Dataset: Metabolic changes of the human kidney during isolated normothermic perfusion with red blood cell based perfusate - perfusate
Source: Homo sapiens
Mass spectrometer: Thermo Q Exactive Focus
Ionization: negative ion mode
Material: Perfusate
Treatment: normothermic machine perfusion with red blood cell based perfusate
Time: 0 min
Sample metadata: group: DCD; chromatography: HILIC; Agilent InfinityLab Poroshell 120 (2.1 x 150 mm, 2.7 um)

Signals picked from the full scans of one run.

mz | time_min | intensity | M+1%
238.870 | 0.64 | 1.4e5 | -
237.871 | 0.64 | 1.3e5 | -
244.897 | 0.64 | 3.7e4 | -
169.834 | 0.65 | 1.2e5 | -
92.034 | 0.69 | 4.3e4 | -
234.872 | 0.70 | 1.2e5 | -
242.873 | 0.70 | 8.0e4 | -
100.985 | 0.71 | 5.0e4 | -
192.911 | 0.74 | 1.3e5 | -
236.870 | 0.74 | 7.6e4 | -
96.986 | 0.77 | 8.3e4 | -
157.006 | 0.79 | 5.0e4 | -
125.900 | 0.79 | 3.3e4 | -
272.883 | 0.80 | 4.5e4 | -
287.081 | 0.82 | 6.2e4 | -
196.903 | 0.83 | 1.2e5 | -
95.980 | 0.93 | 8.1e4 | -
134.973 | 0.96 | 8.6e4 | -
98.967 | 0.97 | 4.5e4 | -
125.900 | 0.99 | 3.7e4 | -
172.958 | 1.00 | 2.5e5 | -
276.931 | 1.00 | 4.6e4 | -
433.140 | 1.02 | 3.8e4 | -
130.957 | 1.02 | 3.4e4 | -
96.986 | 1.03 | 8.0e4 | -
125.900 | 1.03 | 3.3e4 | -
371.055 | 1.07 | 3.6e4 | -
321.210 | 1.08 | 8.8e4 | 18
125.900 | 1.08 | 3.4e4 | -
204.981 | 1.09 | 4.7e4 | -
134.865 | 1.10 | 2.0e5 | -
151.040 | 1.10 | 2.7e5 | 9
279.163 | 1.10 | 1.1e5 | -
337.205 | 1.10 | 6.2e4 | -
309.174 | 1.11 | 2.9e5 | 16
203.002 | 1.11 | 1.3e5 | -
136.863 | 1.12 | 6.1e4 | -
381.231 | 1.12 | 3.3e4 | -
353.200 | 1.12 | 1.4e5 | 17
188.986 | 1.12 | 1.2e5 | -
206.929 | 1.12 | 7.3e4 | -
208.926 | 1.12 | 5.3e4 | -
166.022 | 1.13 | 5.2e4 | -
397.226 | 1.14 | 6.8e4 | 24
183.004 | 1.14 | 4.7e4 | -
223.097 | 1.15 | 7.6e4 | -
271.984 | 1.15 | 3.5e4 | -
200.020 | 1.16 | 4.2e4 | -
153.019 | 1.16 | 3.4e4 | -
182.009 | 1.16 | 3.0e5 | 7
172.991 | 1.16 | 1.6e5 | -
250.144 | 1.16 | 7.0e4 | -
367.158 | 1.17 | 3.4e4 | -
214.047 | 1.17 | 3.4e4 | -
315.136 | 1.18 | 3.2e4 | -
369.173 | 1.19 | 4.5e4 | -
179.918 | 1.20 | 8.2e4 | -
96.986 | 1.20 | 7.7e4 | -
146.908 | 1.20 | 6.7e4 | -
181.917 | 1.20 | 3.3e4 | -
178.880 | 1.21 | 8.9e4 | -
180.878 | 1.21 | 3.3e4 | -
695.310 | 1.23 | 2.1e5 | -
91.022 | 1.23 | 1.1e5 | -
101.981 | 1.23 | 5.1e4 | -
241.976 | 1.23 | 5.0e4 | -
238.077 | 1.24 | 2.6e5 | 23
432.087 | 1.25 | 8.4e4 | -
241.144 | 1.25 | 7.0e4 | -
388.155 | 1.26 | 5.0e4 | -
224.803 | 1.26 | 3.7e4 | -
154.947 | 1.26 | 3.4e4 | -
161.986 | 1.27 | 1.9e5 | -
147.005 | 1.27 | 3.4e4 | -
239.091 | 1.27 | 8.5e4 | -
433.102 | 1.27 | 4.7e4 | -
233.154 | 1.28 | 1.5e5 | -
387.096 | 1.28 | 1.5e5 | -
287.081 | 1.28 | 5.7e4 | -
367.212 | 1.28 | 5.1e4 | -
188.002 | 1.29 | 3.9e4 | -
125.900 | 1.30 | 3.4e4 | -
257.939 | 1.30 | 9.1e4 | -
253.075 | 1.30 | 5.5e4 | -
453.158 | 1.30 | 5.0e4 | -
246.007 | 1.31 | 3.9e4 | -
321.210 | 1.31 | 3.9e4 | -
193.123 | 1.32 | 1.5e5 | -
300.080 | 1.32 | 3.5e4 | -
285.207 | 1.32 | 2.3e5 | 17
161.097 | 1.32 | 2.0e5 | 10
141.011 | 1.33 | 1.6e5 | -
120.035 | 1.34 | 7.0e4 | -
152.986 | 1.34 | 5.2e4 | -
182.988 | 1.36 | 4.4e4 | -
153.103 | 1.36 | 1.1e5 | -
213.124 | 1.36 | 7.5e4 | -
259.028 | 1.38 | 2.9e5 | 11
225.069 | 1.38 | 1.9e5 | -
696.313 | 1.38 | 8.7e4 | -
140.986 | 1.38 | 5.7e4 | -
140.009 | 1.40 | 3.4e4 | -
299.201 | 1.41 | 3.4e4 | -
226.061 | 1.41 | 2.1e5 | -
289.075 | 1.41 | 2.0e5 | -
227.059 | 1.41 | 1.9e5 | -
206.929 | 1.41 | 6.1e4 | -
431.087 | 1.42 | 2.7e5 | -
211.046 | 1.42 | 1.4e5 | -
188.010 | 1.42 | 1.2e5 | -
232.992 | 1.42 | 1.1e5 | -
329.248 | 1.42 | 1.1e5 | -
243.179 | 1.42 | 8.0e4 | -
371.120 | 1.42 | 7.5e4 | -
206.163 | 1.42 | 5.9e4 | -
208.926 | 1.42 | 4.6e4 | -
237.149 | 1.42 | 3.3e4 | -
446.084 | 1.42 | 1.0e5 | -
450.092 | 1.42 | 6.7e4 | -
598.129 | 1.42 | 5.7e4 | -
274.083 | 1.42 | 5.2e4 | -
344.036 | 1.42 | 4.3e4 | -
161.072 | 1.42 | 4.0e4 | -
195.102 | 1.42 | 3.7e4 | -
157.050 | 1.43 | 4.5e4 | -
150.009 | 1.44 | 8.5e4 | -
189.002 | 1.44 | 7.0e4 | -
227.065 | 1.44 | 4.0e4 | -
397.351 | 1.44 | 2.2e5 | -
146.025 | 1.44 | 1.0e5 | -
267.054 | 1.44 | 9.1e4 | -
526.090 | 1.44 | 4.8e4 | -
581.139 | 1.44 | 3.9e4 | -
74.990 | 1.44 | 3.3e4 | -
445.084 | 1.45 | 2.7e5 | -
359.083 | 1.45 | 8.8e4 | -
164.091 | 1.45 | 6.5e4 | -
447.082 | 1.45 | 6.1e4 | -
189.861 | 1.45 | 4.2e4 | -
150.002 | 1.45 | 4.2e4 | -
161.986 | 1.45 | 1.2e5 | -
206.090 | 1.45 | 1.2e5 | -
433.066 | 1.45 | 6.1e4 | -
308.267 | 1.45 | 5.1e4 | -
367.246 | 1.45 | 4.4e4 | -
353.342 | 1.45 | 3.9e4 | -
91.022 | 1.46 | 3.1e5 | -
389.290 | 1.46 | 2.8e5 | 29
417.321 | 1.46 | 1.9e5 | -
309.173 | 1.46 | 1.5e5 | -
172.991 | 1.46 | 1.4e5 | -
316.057 | 1.46 | 1.0e5 | -
337.311 | 1.46 | 9.9e4 | -
232.059 | 1.46 | 9.0e4 | -
324.052 | 1.46 | 8.0e4 | -
357.067 | 1.46 | 7.9e4 | -
521.315 | 1.46 | 5.6e4 | -
395.389 | 1.46 | 5.4e4 | -
286.202 | 1.46 | 2.9e5 | -
208.106 | 1.46 | 2.6e5 | -
341.269 | 1.46 | 2.6e5 | 28
163.113 | 1.46 | 2.5e5 | -
246.075 | 1.46 | 2.0e5 | 24
449.061 | 1.46 | 1.5e5 | -
242.055 | 1.46 | 1.3e5 | -
285.064 | 1.46 | 1.2e5 | -
203.002 | 1.46 | 1.2e5 | -
149.097 | 1.46 | 1.2e5 | -
188.986 | 1.46 | 1.2e5 | -
411.384 | 1.46 | 1.1e5 | -
167.836 | 1.46 | 1.1e5 | -
363.251 | 1.46 | 9.5e4 | -
119.947 | 1.46 | 9.0e4 | -
119.061 | 1.46 | 8.8e4 | -
325.238 | 1.46 | 8.6e4 | -
297.279 | 1.46 | 6.9e4 | -
524.111 | 1.46 | 6.3e4 | -
243.053 | 1.46 | 6.3e4 | -
433.084 | 1.46 | 6.2e4 | -
246.007 | 1.46 | 6.2e4 | -
197.030 | 1.46 | 6.1e4 | -
353.013 | 1.46 | 5.8e4 | -
439.379 | 1.46 | 5.7e4 | -
330.918 | 1.46 | 5.5e4 | -
180.074 | 1.46 | 5.5e4 | -
131.061 | 1.46 | 5.1e4 | -
367.358 | 1.46 | 4.8e4 | -
267.232 | 1.47 | 3.2e5 | 20
123.056 | 1.47 | 3.0e5 | -
387.096 | 1.47 | 2.7e5 | 32
309.279 | 1.47 | 2.7e5 | 23
301.217 | 1.47 | 1.8e5 | -
138.019 | 1.47 | 1.4e5 | -
355.157 | 1.47 | 7.8e4 | -
285.028 | 1.47 | 7.3e4 | -
227.997 | 1.47 | 7.2e4 | -
137.072 | 1.47 | 7.0e4 | -
375.078 | 1.47 | 6.8e4 | -
303.144 | 1.47 | 6.6e4 | -
383.189 | 1.47 | 6.4e4 | -
180.078 | 1.47 | 5.5e4 | -
602.087 | 1.47 | 4.6e4 | -
185.996 | 1.47 | 4.6e4 | -
389.076 | 1.47 | 3.1e5 | 27
307.263 | 1.47 | 2.5e5 | -
375.220 | 1.47 | 2.2e5 | -
421.280 | 1.47 | 2.2e5 | 32
329.269 | 1.47 | 1.8e5 | -
433.011 | 1.47 | 1.7e5 | -
301.060 | 1.47 | 1.7e5 | -
537.489 | 1.47 | 1.6e5 | -
100.933 | 1.47 | 1.5e5 | -
357.013 | 1.47 | 1.5e5 | -
454.051 | 1.47 | 1.3e5 | -
565.519 | 1.47 | 1.2e5 | -
447.296 | 1.47 | 1.2e5 | -
495.299 | 1.47 | 1.2e5 | -
449.312 | 1.47 | 1.2e5 | -
563.504 | 1.47 | 1.2e5 | -
365.267 | 1.47 | 1.2e5 | -
507.030 | 1.47 | 1.1e5 | -
431.032 | 1.47 | 1.1e5 | -
397.367 | 1.47 | 9.8e4 | -
305.175 | 1.47 | 8.0e4 | -
528.070 | 1.47 | 7.7e4 | -
522.082 | 1.47 | 7.2e4 | -
152.986 | 1.47 | 6.7e4 | -
380.032 | 1.48 | 3.1e5 | -
375.024 | 1.48 | 3.0e5 | 24
511.473 | 1.48 | 2.8e5 | 32
245.894 | 1.48 | 2.6e5 | -
337.235 | 1.48 | 2.6e5 | -
359.047 | 1.48 | 2.4e5 | 25
539.504 | 1.48 | 2.0e5 | -
242.038 | 1.48 | 1.5e5 | -
216.880 | 1.48 | 1.5e5 | -
521.082 | 1.48 | 1.5e5 | 61
449.042 | 1.48 | 1.5e5 | -
358.992 | 1.48 | 1.4e5 | -
226.066 | 1.48 | 1.2e5 | -
358.241 | 1.48 | 1.2e5 | -
317.036 | 1.48 | 1.1e5 | -
535.473 | 1.48 | 9.7e4 | -
181.035 | 1.48 | 9.6e4 | -
317.000 | 1.48 | 9.0e4 | -
542.318 | 1.48 | 8.9e4 | -
434.991 | 1.48 | 8.5e4 | -
339.253 | 1.48 | 8.1e4 | -
282.994 | 1.48 | 7.9e4 | -
463.095 | 1.48 | 7.4e4 | -
433.102 | 1.48 | 7.3e4 | -
361.235 | 1.48 | 6.5e4 | -
358.013 | 1.48 | 6.1e4 | -
144.045 | 1.48 | 5.7e4 | -
317.054 | 1.49 | 3.1e5 | -
226.181 | 1.49 | 2.1e5 | -
420.418 | 1.49 | 2.0e5 | -
377.003 | 1.49 | 1.9e5 | -
161.097 | 1.49 | 1.8e5 | -
182.046 | 1.49 | 1.6e5 | -
249.186 | 1.49 | 1.5e5 | -
538.642 | 1.49 | 1.3e5 | -
243.036 | 1.49 | 1.3e5 | -
178.880 | 1.49 | 1.2e5 | -
209.118 | 1.49 | 1.2e5 | -
509.604 | 1.49 | 1.2e5 | -
349.352 | 1.49 | 1.1e5 | -
536.625 | 1.49 | 1.1e5 | -
494.437 | 1.49 | 1.1e5 | -
302.005 | 1.49 | 1.0e5 | -
541.456 | 1.49 | 8.2e4 | -
339.159 | 1.49 | 6.7e4 | -
397.331 | 1.49 | 6.2e4 | -
74.033 | 1.49 | 5.4e4 | -
336.374 | 1.49 | 3.1e5 | -
226.006 | 1.49 | 2.9e5 | -
251.352 | 1.49 | 2.9e5 | -
436.198 | 1.49 | 2.7e5 | 28
137.024 | 1.49 | 2.5e5 | -
238.342 | 1.49 | 2.3e5 | -
302.984 | 1.49 | 2.3e5 | -
145.050 | 1.49 | 2.2e5 | -
248.080 | 1.49 | 1.9e5 | -
508.743 | 1.49 | 1.7e5 | -
295.227 | 1.49 | 1.6e5 | -
447.348 | 1.49 | 1.5e5 | 42
341.175 | 1.49 | 1.5e5 | -
197.154 | 1.49 | 1.4e5 | -
519.405 | 1.49 | 1.4e5 | -
449.363 | 1.49 | 1.3e5 | -
495.406 | 1.49 | 1.2e5 | -
143.071 | 1.49 | 1.2e5 | -
356.170 | 1.49 | 1.2e5 | -
222.314 | 1.49 | 1.2e5 | -
447.133 | 1.49 | 1.2e5 | -
299.369 | 1.49 | 1.1e5 | -
211.134 | 1.49 | 8.7e4 | -
573.451 | 1.49 | 7.9e4 | -
173.081 | 1.49 | 7.8e4 | -
312.379 | 1.49 | 7.6e4 | -
179.107 | 1.49 | 7.4e4 | -
167.107 | 1.49 | 7.3e4 | -
267.077 | 1.49 | 7.0e4 | -
155.108 | 1.49 | 6.9e4 | -
195.139 | 1.49 | 6.5e4 | -
239.165 | 1.49 | 5.5e4 | -
467.374 | 1.50 | 2.9e5 | 34
445.332 | 1.50 | 2.5e5 | 31
539.431 | 1.50 | 2.3e5 | 43
213.149 | 1.50 | 2.1e5 | -
201.149 | 1.50 | 2.0e5 | -
311.223 | 1.50 | 1.9e5 | -
243.196 | 1.50 | 1.9e5 | -
537.415 | 1.50 | 1.8e5 | -
215.165 | 1.50 | 1.8e5 | -
313.238 | 1.50 | 1.7e5 | -
136.040 | 1.50 | 1.6e5 | -
246.117 | 1.50 | 1.6e5 | -
425.363 | 1.50 | 1.5e5 | -
309.156 | 1.50 | 1.5e5 | -
399.348 | 1.50 | 1.3e5 | -
493.389 | 1.50 | 1.2e5 | -
183.139 | 1.50 | 1.2e5 | -
517.389 | 1.50 | 1.2e5 | -
303.039 | 1.50 | 1.2e5 | -
332.083 | 1.50 | 1.1e5 | -
141.128 | 1.50 | 1.0e5 | -
354.138 | 1.50 | 1.0e5 | -
463.342 | 1.50 | 1.0e5 | -
575.467 | 1.50 | 9.9e4 | -
577.483 | 1.50 | 9.8e4 | -
173.118 | 1.50 | 9.8e4 | -
308.060 | 1.50 | 9.2e4 | -
183.102 | 1.50 | 8.8e4 | -
155.071 | 1.50 | 8.2e4 | -
511.399 | 1.50 | 8.2e4 | -
249.113 | 1.50 | 8.1e4 | -
437.326 | 1.50 | 8.1e4 | -
343.191 | 1.50 | 7.9e4 | -
397.479 | 1.50 | 7.6e4 | -
391.285 | 1.50 | 7.5e4 | -
229.144 | 1.50 | 7.3e4 | -
256.192 | 1.50 | 7.1e4 | -
306.013 | 1.50 | 7.0e4 | -
147.066 | 1.50 | 6.5e4 | -
181.087 | 1.50 | 6.4e4 | -
270.088 | 1.50 | 5.0e4 | -
185.118 | 1.50 | 2.7e5 | -
143.153 | 1.50 | 2.5e5 | -
221.082 | 1.50 | 2.2e5 | -
287.222 | 1.50 | 1.7e5 | -
169.087 | 1.50 | 1.6e5 | -
465.359 | 1.50 | 1.5e5 | -
329.233 | 1.50 | 1.4e5 | -
389.136 | 1.50 | 1.1e5 | -
343.212 | 1.50 | 1.1e5 | -
185.045 | 1.50 | 1.0e5 | -
439.343 | 1.50 | 7.3e4 | -
168.050 | 1.50 | 6.9e4 | -
211.097 | 1.50 | 6.4e4 | -
167.057 | 1.50 | 6.2e4 | -
148.906 | 1.50 | 6.2e4 | -
236.870 | 1.50 | 5.7e4 | -
239.871 | 1.50 | 5.6e4 | -
183.015 | 1.51 | 2.2e5 | -
185.082 | 1.51 | 8.5e4 | -
156.895 | 1.51 | 6.9e4 | -
158.893 | 1.51 | 4.9e4 | -
143.061 | 1.51 | 2.5e5 | -
146.908 | 1.51 | 1.3e5 | -
137.036 | 1.51 | 1.2e5 | -
239.095 | 1.51 | 8.6e4 | -
98.972 | 1.51 | 6.2e4 | -
166.983 | 1.52 | 2.9e5 | -
287.082 | 1.52 | 1.3e5 | -
96.976 | 1.52 | 1.0e5 | -
75.009 | 1.52 | 9.5e4 | -
370.060 | 1.52 | 9.5e4 | -
143.021 | 1.52 | 6.3e4 | -
288.074 | 1.52 | 1.4e5 | -
555.153 | 1.52 | 6.5e4 | -
127.897 | 1.52 | 4.4e4 | -
149.944 | 1.53 | 3.5e4 | -
99.006 | 1.54 | 1.2e5 | -
147.946 | 1.54 | 6.5e4 | -
226.065 | 1.54 | 4.1e4 | -
123.902 | 1.54 | 3.0e5 | -
142.020 | 1.54 | 2.7e5 | -
186.077 | 1.54 | 7.4e4 | -
368.081 | 1.55 | 1.5e5 | -
224.803 | 1.55 | 7.8e4 | -
159.869 | 1.55 | 7.5e4 | -
156.998 | 1.55 | 6.3e4 | -
214.047 | 1.55 | 5.5e4 | -
83.025 | 1.55 | 5.2e4 | -
226.801 | 1.55 | 5.0e4 | -
161.894 | 1.55 | 3.8e4 | -
214.021 | 1.55 | 3.4e4 | -
156.912 | 1.55 | 3.3e4 | -
125.900 | 1.55 | 9.8e4 | -
